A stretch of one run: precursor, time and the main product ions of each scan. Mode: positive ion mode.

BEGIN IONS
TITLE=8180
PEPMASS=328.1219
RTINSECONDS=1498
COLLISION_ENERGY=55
77.106 80
83.058 100
127.111 80
223.876 92
225.193 86
END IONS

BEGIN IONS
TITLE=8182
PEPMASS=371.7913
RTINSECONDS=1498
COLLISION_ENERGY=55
55.902 78
55.914 77
123.144 79
199.159 84
201.125 86
210.855 100
306.066 87
END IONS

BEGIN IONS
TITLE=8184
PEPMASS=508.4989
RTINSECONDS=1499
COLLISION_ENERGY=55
54.272 74
57.649 67
59.284 64
161.969 78
208.100 94
338.631 100
END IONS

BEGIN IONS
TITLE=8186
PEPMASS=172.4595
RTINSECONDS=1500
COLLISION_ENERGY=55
71.023 94
83.087 79
129.948 85
155.997 100
END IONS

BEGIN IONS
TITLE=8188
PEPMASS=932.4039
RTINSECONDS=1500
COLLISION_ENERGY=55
86.908 79
135.046 71
241.898 85
267.308 89
350.964 100
406.945 94
447.923 87
END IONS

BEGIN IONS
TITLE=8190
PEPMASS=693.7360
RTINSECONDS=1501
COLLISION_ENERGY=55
59.058 87
422.819 99
432.831 100
529.397 97
END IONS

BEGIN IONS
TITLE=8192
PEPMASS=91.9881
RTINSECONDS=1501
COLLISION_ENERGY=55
55.969 80
57.010 90
62.959 80
64.037 92
67.083 72
73.958 100
77.029 99
81.951 76
88.988 83
90.019 76
END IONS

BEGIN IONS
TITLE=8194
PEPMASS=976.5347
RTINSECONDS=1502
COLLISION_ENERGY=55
90.671 78
125.263 77
126.813 78
172.976 87
228.613 100
240.695 88
398.619 94
END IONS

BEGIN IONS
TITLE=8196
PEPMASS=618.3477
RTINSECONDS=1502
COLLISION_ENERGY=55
62.725 93
95.721 97
103.608 98
159.402 93
162.404 100
END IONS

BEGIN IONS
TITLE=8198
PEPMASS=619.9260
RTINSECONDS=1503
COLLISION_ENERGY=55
52.936 64
57.889 87
83.913 87
104.140 84
284.088 100
284.954 93
326.281 94
485.292 89
END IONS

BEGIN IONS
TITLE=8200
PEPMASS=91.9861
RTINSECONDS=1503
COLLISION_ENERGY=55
51.141 85
67.157 100
END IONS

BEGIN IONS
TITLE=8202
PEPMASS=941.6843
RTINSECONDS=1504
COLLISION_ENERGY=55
76.066 73
80.031 71
140.830 65
310.663 85
492.177 100
END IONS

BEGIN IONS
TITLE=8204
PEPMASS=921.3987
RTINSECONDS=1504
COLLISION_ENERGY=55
65.948 75
82.051 76
91.986 82
103.027 90
125.945 85
699.513 100
892.081 95
907.497 86
END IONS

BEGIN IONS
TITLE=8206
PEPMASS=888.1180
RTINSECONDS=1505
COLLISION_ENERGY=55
65.581 70
112.444 67
119.737 78
138.593 81
145.376 82
165.934 88
202.635 77
784.036 100
822.400 95
END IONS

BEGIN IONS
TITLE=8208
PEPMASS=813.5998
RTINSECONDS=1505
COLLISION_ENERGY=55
57.905 87
80.938 90
237.087 94
498.355 100
563.576 100
END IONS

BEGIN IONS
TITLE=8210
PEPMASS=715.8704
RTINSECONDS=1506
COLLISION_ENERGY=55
227.860 93
271.727 92
278.016 89
570.868 100
585.529 83
END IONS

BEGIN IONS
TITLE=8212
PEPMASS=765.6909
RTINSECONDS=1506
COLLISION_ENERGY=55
153.308 100
180.732 79
283.235 83
408.734 100
END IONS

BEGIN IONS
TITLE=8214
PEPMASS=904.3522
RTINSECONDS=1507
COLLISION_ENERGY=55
124.068 83
225.997 88
234.915 82
361.104 90
735.686 100
744.290 94
END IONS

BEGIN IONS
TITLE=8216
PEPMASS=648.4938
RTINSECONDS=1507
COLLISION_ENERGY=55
245.007 100
279.707 98
402.403 88
467.154 96
END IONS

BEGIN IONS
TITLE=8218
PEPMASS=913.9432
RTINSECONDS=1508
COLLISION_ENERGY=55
185.211 83
375.268 78
547.289 89
673.860 88
674.390 89
887.034 100
END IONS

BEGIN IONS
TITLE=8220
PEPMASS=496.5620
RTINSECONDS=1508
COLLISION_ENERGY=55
88.105 72
100.074 88
136.881 71
187.835 75
188.047 86
460.216 100
END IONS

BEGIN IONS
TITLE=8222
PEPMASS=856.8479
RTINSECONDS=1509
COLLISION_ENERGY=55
62.914 80
100.100 90
410.835 99
540.908 96
558.373 97
560.189 92
587.818 92
626.576 100
END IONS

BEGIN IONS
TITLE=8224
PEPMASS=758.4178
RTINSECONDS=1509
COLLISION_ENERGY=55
53.892 67
115.868 76
198.941 85
307.755 80
533.942 100
END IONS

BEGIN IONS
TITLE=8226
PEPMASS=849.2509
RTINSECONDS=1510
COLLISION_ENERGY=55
84.121 71
99.002 77
178.080 80
251.253 73
265.747 100
622.953 81
789.623 84
802.656 90
END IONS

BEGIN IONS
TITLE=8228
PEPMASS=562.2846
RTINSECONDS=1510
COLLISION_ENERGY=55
72.261 84
98.491 83
100.486 84
109.624 100
126.771 84
133.356 86
135.301 95
169.602 88
176.844 84
279.500 86
END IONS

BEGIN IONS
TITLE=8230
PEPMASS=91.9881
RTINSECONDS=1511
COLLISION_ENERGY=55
65.925 89
76.031 87
85.122 100
89.062 90
END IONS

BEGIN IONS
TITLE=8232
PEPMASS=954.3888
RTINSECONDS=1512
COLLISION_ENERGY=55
88.047 84
265.032 89
283.101 90
342.970 90
501.677 100
704.786 89
END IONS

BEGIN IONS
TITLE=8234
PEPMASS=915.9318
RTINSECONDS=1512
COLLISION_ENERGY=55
84.112 88
234.802 95
298.861 92
306.116 89
316.728 89
344.762 100
END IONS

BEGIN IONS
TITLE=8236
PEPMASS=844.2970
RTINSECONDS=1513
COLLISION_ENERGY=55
66.542 80
112.748 94
153.238 81
194.196 96
201.992 81
217.664 100
218.299 93
386.621 92
463.610 92
491.376 89
END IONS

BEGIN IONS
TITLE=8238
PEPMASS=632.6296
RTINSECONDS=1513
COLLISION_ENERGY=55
56.979 87
69.965 81
74.788 84
81.707 88
109.479 90
152.715 91
589.527 100
END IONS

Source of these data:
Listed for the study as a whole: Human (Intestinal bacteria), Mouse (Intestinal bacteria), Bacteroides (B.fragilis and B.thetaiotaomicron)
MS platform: Thermo Q-Exactive HF
Run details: method: Fmoc-derivatization-LC-HRMS; time: 24 h; treatment: 13C-labelled inulin tracer; material: microbial cells; sample source: Human feces
Data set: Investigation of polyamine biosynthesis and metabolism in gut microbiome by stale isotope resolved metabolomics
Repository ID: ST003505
